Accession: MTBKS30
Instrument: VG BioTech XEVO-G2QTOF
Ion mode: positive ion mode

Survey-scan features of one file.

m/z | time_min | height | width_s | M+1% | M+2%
124.922 | 0.81 | 3.0e2 | 2 | - | -
122.924 | 0.83 | 1.6e3 | 2 | - | -
382.074 | 0.95 | 2.1e2 | 3 | - | -
381.079 | 0.96 | 1.5e3 | 5 | - | -
111.009 | 1.20 | 9.7e1 | 8 | - | -
129.015 | 1.25 | 8.7e1 | 3 | - | -
111.006 | 1.35 | 1.2e2 | 10 | - | -
68.995 | 1.49 | 1.1e2 | 12 | - | -
129.017 | 1.49 | 8.5e1 | 8 | - | -
68.998 | 1.51 | 1.4e2 | 16 | - | -
87.009 | 1.51 | 5.8e1 | 14 | - | -
136.076 | 1.77 | 1.1e2 | 4 | - | -
86.097 | 1.85 | 1.0e3 | 7 | 9 | -
132.104 | 1.87 | 1.8e2 | 4 | - | -
132.101 | 1.88 | 2.7e2 | 4 | - | -
91.054 | 2.05 | 1.2e2 | 2 | - | -
151.075 | 2.06 | 3.0e2 | 2 | - | -
117.035 | 2.15 | 1.1e2 | 7 | - | -
135.044 | 2.16 | 1.4e2 | 5 | - | -
163.039 | 2.17 | 3.7e2 | 6 | - | -
145.027 | 2.17 | 1.6e2 | 2 | - | -
89.037 | 2.18 | 5.1e1 | 8 | - | -
135.041 | 2.21 | 6.8e1 | 3 | - | -
120.080 | 2.29 | 1.6e3 | 4 | 9 | -
166.083 | 2.29 | 2.6e2 | 3 | - | -
166.088 | 2.30 | 4.0e2 | 3 | - | -
131.050 | 2.30 | 4.0e1 | 2 | - | -
121.086 | 2.30 | 1.4e2 | 4 | - | -
103.054 | 2.31 | 1.2e2 | 2 | - | -
206.046 | 2.53 | 1.1e2 | 3 | - | -
188.036 | 2.54 | 7.0e1 | 2 | - | -
355.101 | 2.66 | 4.2e2 | 4 | - | -
163.039 | 2.67 | 1.5e3 | 4 | - | -
709.198 | 2.68 | 3.3e2 | 3 | 32 | -
518.126 | 2.69 | 3.7e1 | 3 | - | -
145.027 | 2.69 | 2.3e2 | 1 | - | -
175.060 | 2.74 | 1.3e2 | 4 | - | -
709.179 | 2.75 | 1.5e2 | 5 | - | -
157.051 | 2.75 | 1.0e2 | 5 | - | -
691.172 | 2.75 | 9.5e1 | 4 | - | -
500.132 | 2.75 | 6.4e1 | 2 | - | -
693.205 | 2.75 | 4.1e1 | 4 | - | -
517.135 | 2.76 | 1.7e2 | 4 | 44 | -
297.079 | 2.76 | 1.4e2 | 4 | - | -
129.054 | 2.76 | 6.1e1 | 1 | - | -
691.189 | 2.76 | 2.5e2 | 4 | - | -
146.060 | 2.80 | 7.5e2 | 3 | 18 | -
118.065 | 2.80 | 3.1e2 | 3 | - | -
188.071 | 2.81 | 5.8e2 | 2 | - | -
337.089 | 2.84 | 3.1e2 | 3 | - | -
163.039 | 2.87 | 1.2e3 | 4 | - | -
355.095 | 2.87 | 1.2e2 | 4 | - | -
355.111 | 2.87 | 8.7e1 | 5 | - | -
296.063 | 2.87 | 8.1e1 | 4 | - | -
157.053 | 2.87 | 6.2e1 | 5 | - | -
709.196 | 2.88 | 4.7e2 | 5 | - | -
325.065 | 2.88 | 1.4e2 | 5 | - | -
295.058 | 2.88 | 1.3e2 | 5 | - | -
693.198 | 2.88 | 5.1e1 | 5 | - | -
447.112 | 2.89 | 1.0e3 | 4 | 13 | -
297.069 | 2.89 | 6.1e1 | 5 | - | -
710.175 | 2.89 | 6.0e1 | 3 | - | -
693.210 | 2.89 | 4.1e1 | 4 | - | -
500.136 | 2.90 | 9.7e1 | 5 | - | -
157.048 | 2.91 | 8.8e1 | 5 | - | -
139.039 | 2.91 | 6.5e1 | 5 | - | -
323.046 | 2.91 | 3.6e1 | 3 | - | -
303.049 | 2.95 | 1.8e3 | 3 | 17 | -
627.154 | 2.95 | 5.2e2 | 3 | 25 | -
79.054 | 3.07 | 1.2e2 | 3 | - | -
163.039 | 3.08 | 5.5e3 | 3 | 10 | -
145.028 | 3.08 | 2.3e3 | 3 | - | -
135.043 | 3.08 | 1.8e3 | 5 | 12 | -
117.034 | 3.08 | 1.5e3 | 6 | 10 | -
89.039 | 3.08 | 1.1e3 | 5 | 12 | -
107.048 | 3.08 | 3.6e2 | 2 | - | -
107.047 | 3.16 | 2.5e1 | 2 | - | -
145.025 | 3.22 | 1.8e2 | 2 | - | -
89.035 | 3.28 | 6.2e1 | 5 | - | -
89.038 | 3.38 | 3.1e2 | 4 | - | -
163.039 | 3.41 | 2.3e3 | 4 | 15 | -
145.028 | 3.41 | 7.4e2 | 4 | - | -
117.033 | 3.42 | 5.8e2 | 3 | - | -
135.045 | 3.42 | 3.1e2 | 4 | - | -
240.160 | 3.46 | 2.5e3 | 2 | - | -
140.107 | 3.46 | 1.2e3 | 2 | - | -
112.076 | 3.47 | 3.2e2 | 2 | - | -
86.096 | 3.55 | 7.6e2 | 2 | - | -
933.245 | 3.65 | 1.4e2 | 4 | - | -
918.270 | 3.73 | 1.4e2 | 2 | - | -
787.209 | 3.73 | 5.3e1 | 2 | - | -
916.242 | 3.74 | 5.2e2 | 2 | 65 | -
91.054 | 3.79 | 8.1e1 | 3 | - | -
224.165 | 3.79 | 3.9e3 | 4 | 16 | -
124.112 | 3.79 | 1.4e3 | 4 | 15 | -
93.070 | 3.79 | 3.5e2 | 3 | - | -
648.208 | 3.89 | 1.0e3 | 2 | 31 | -
632.196 | 3.89 | 4.9e1 | 2 | - | -
509.178 | 3.90 | 2.2e2 | 2 | - | -
631.223 | 3.90 | 9.1e1 | 2 | - | -
581.149 | 4.02 | 1.7e2 | 2 | - | -
165.014 | 4.07 | 9.5e1 | 1 | - | -
303.050 | 4.07 | 2.9e3 | 3 | - | -
305.058 | 4.07 | 1.6e2 | 1 | - | -
137.023 | 4.08 | 1.2e2 | 3 | - | -
287.055 | 4.11 | 1.7e4 | 3 | 19 | 3
450.112 | 4.11 | 1.1e3 | 3 | - | -
153.019 | 4.11 | 2.7e2 | 5 | - | -
153.022 | 4.13 | 2.4e2 | 4 | - | -
451.096 | 4.14 | 1.3e2 | 2 | - | -
290.064 | 4.15 | 8.9e1 | 1 | - | -
451.109 | 4.18 | 5.2e1 | 2 | - | -
449.100 | 4.22 | 2.2e2 | 3 | - | -
648.200 | 4.42 | 3.9e2 | 3 | - | -
630.206 | 4.43 | 9.6e1 | 1 | - | -
122.028 | 4.43 | 9.4e1 | 3 | - | -
648.217 | 4.44 | 8.2e2 | 3 | 44 | 16
509.205 | 4.44 | 3.1e1 | 2 | - | -
271.061 | 4.49 | 2.1e3 | 3 | - | -
433.113 | 4.49 | 5.0e2 | 3 | - | -
301.071 | 4.58 | 1.5e3 | 2 | - | -
286.048 | 4.59 | 2.3e2 | 2 | - | -
632.216 | 4.66 | 1.2e3 | 2 | 40 | -
122.028 | 4.66 | 1.1e2 | 2 | - | -
493.184 | 4.67 | 2.1e2 | 1 | - | -
614.226 | 4.67 | 3.7e1 | 2 | - | -
632.227 | 4.68 | 5.9e2 | 3 | - | -
634.222 | 4.68 | 1.4e2 | 1 | - | -
633.205 | 4.69 | 1.1e2 | 1 | - | -
818.278 | 4.73 | 6.2e2 | 2 | - | -
689.215 | 4.74 | 4.3e1 | 1 | - | -
820.274 | 4.74 | 7.7e1 | 1 | - | -
671.241 | 4.75 | 5.2e1 | 2 | - | -
819.276 | 4.75 | 1.9e2 | 2 | - | -
493.196 | 4.75 | 6.5e1 | 2 | - | -
122.027 | 4.80 | 3.8e2 | 3 | - | -
527.193 | 4.80 | 1.7e2 | 2 | - | -
648.211 | 4.80 | 2.8e3 | 3 | 38 | 15
510.186 | 4.80 | 2.0e2 | 3 | - | -
481.184 | 4.80 | 1.5e2 | 3 | - | -
509.180 | 4.81 | 2.6e2 | 5 | - | -
648.212 | 4.89 | 1.3e3 | 3 | 42 | 12
481.189 | 4.89 | 1.1e2 | 2 | - | -
630.199 | 4.90 | 1.4e2 | 2 | - | -
122.027 | 4.90 | 1.6e2 | 3 | - | -
509.200 | 4.91 | 5.5e1 | 4 | - | -
528.209 | 4.91 | 4.3e1 | 3 | - | -
162.025 | 4.96 | 3.5e1 | 1 | - | -
834.286 | 4.96 | 5.3e2 | 2 | - | -
834.245 | 4.97 | 1.7e2 | 1 | - | -
836.314 | 4.97 | 4.2e1 | 2 | - | -
835.257 | 4.99 | 1.6e2 | 1 | - | -
835.272 | 5.01 | 9.1e1 | 2 | - | -
493.190 | 5.11 | 1.9e2 | 3 | - | -
632.216 | 5.13 | 1.7e3 | 2 | - | -
494.202 | 5.14 | 4.4e1 | 4 | - | -
122.024 | 5.15 | 6.7e1 | 2 | - | -
475.166 | 5.15 | 3.4e1 | 4 | - | -
493.168 | 5.19 | 2.2e1 | 2 | - | -
493.194 | 5.25 | 1.5e2 | 2 | - | -
483.207 | 5.25 | 6.8e1 | 1 | - | -
762.259 | 5.25 | 9.1e2 | 1 | 42 | -
632.222 | 5.25 | 1.2e2 | 3 | - | -
483.188 | 5.26 | 5.7e1 | 2 | - | -
761.260 | 5.26 | 2.1e3 | 3 | 49 | -
764.249 | 5.27 | 7.6e1 | 2 | - | -
465.198 | 5.30 | 1.7e2 | 6 | - | -
451.161 | 5.31 | 7.1e1 | 5 | - | -
493.185 | 5.32 | 4.7e2 | 6 | - | -
475.175 | 5.32 | 1.6e2 | 5 | - | -
592.165 | 5.32 | 1.2e2 | 4 | - | -
593.137 | 5.32 | 6.6e1 | 5 | - | -
476.167 | 5.32 | 4.6e1 | 6 | - | -
451.172 | 5.36 | 8.4e1 | 5 | - | -
527.192 | 5.52 | 1.4e3 | 6 | 35 | -
509.186 | 5.54 | 3.5e2 | 5 | - | -
481.193 | 5.54 | 1.1e2 | 6 | - | -
491.177 | 5.54 | 8.2e1 | 5 | - | -
451.142 | 5.54 | 2.2e1 | 4 | - | -
482.189 | 5.56 | 1.4e2 | 2 | - | -
485.183 | 5.56 | 7.6e1 | 4 | - | -
527.198 | 5.57 | 1.1e3 | 3 | - | -
511.192 | 5.57 | 4.9e1 | 5 | - | -
510.168 | 5.58 | 1.1e2 | 3 | - | -
511.190 | 5.71 | 1.4e2 | 1 | - | -
510.178 | 5.72 | 3.7e1 | 2 | - | -
597.201 | 5.80 | 2.8e2 | 2 | 43 | -
610.156 | 5.85 | 7.9e1 | 3 | - | -
512.207 | 5.86 | 4.4e1 | 3 | - | -
483.202 | 5.87 | 1.5e3 | 7 | 26 | -
493.188 | 5.87 | 1.8e2 | 7 | - | -
591.158 | 5.87 | 1.4e2 | 5 | - | -
609.164 | 5.88 | 8.9e2 | 5 | - | -
465.193 | 5.88 | 2.0e2 | 5 | - | -
465.182 | 5.89 | 1.3e2 | 7 | 42 | -
511.200 | 5.92 | 1.4e2 | 9 | - | -
611.166 | 5.92 | 5.3e1 | 4 | - | -
447.179 | 5.94 | 6.3e1 | 8 | - | -
593.149 | 5.95 | 2.4e1 | 5 | - | -
484.206 | 5.99 | 1.4e2 | 1 | - | -
493.180 | 6.25 | 9.6e1 | 1 | - | -
675.232 | 6.28 | 1.0e2 | 2 | - | -
475.189 | 6.61 | 1.0e2 | 2 | - | -
494.195 | 6.62 | 1.8e2 | 2 | - | -
493.182 | 6.62 | 4.9e2 | 3 | - | -
449.199 | 6.63 | 9.3e1 | 1 | - | -
527.196 | 6.66 | 4.3e2 | 3 | - | -
475.156 | 7.70 | 5.1e1 | 5 | - | -
475.173 | 7.71 | 1.5e2 | 3 | - | -
451.186 | 7.71 | 1.0e2 | 2 | - | -
429.167 | 7.71 | 6.3e1 | 3 | - | -
493.189 | 7.71 | 6.8e2 | 4 | 39 | -
512.199 | 7.71 | 4.9e2 | 4 | 11 | -
253.093 | 7.71 | 4.2e1 | 3 | - | -
197.101 | 7.71 | 4.0e1 | 2 | - | -
511.197 | 7.72 | 1.4e3 | 4 | 38 | -
387.157 | 7.75 | 1.2e2 | 3 | - | -
493.201 | 7.78 | 1.2e2 | 2 | - | -
511.203 | 7.79 | 2.9e2 | 1 | - | -
607.292 | 11.41 | 4.8e3 | 2 | - | -
548.281 | 11.41 | 5.0e2 | 2 | - | -
606.283 | 11.41 | 3.2e2 | 3 | - | -
606.302 | 11.42 | 2.5e2 | 3 | - | -
141.961 | 11.55 | 5.3e1 | 9 | - | -
97.967 | 11.68 | 5.9e1 | 14 | - | -
141.960 | 11.78 | 8.2e1 | 5 | - | -
141.959 | 12.03 | 8.9e1 | 6 | - | -
97.967 | 12.26 | 7.2e1 | 6 | - | -
97.969 | 12.43 | 1.1e2 | 4 | - | -
141.957 | 12.59 | 8.6e1 | 8 | - | -
141.959 | 13.14 | 6.1e1 | 6 | - | -
97.969 | 13.14 | 5.5e1 | 5 | - | -
97.968 | 13.95 | 4.3e1 | 5 | - | -
97.969 | 14.29 | 3.9e1 | 4 | - | -
97.969 | 14.45 | 3.6e1 | 4 | - | -
97.971 | 14.95 | 6.7e1 | 4 | - | -
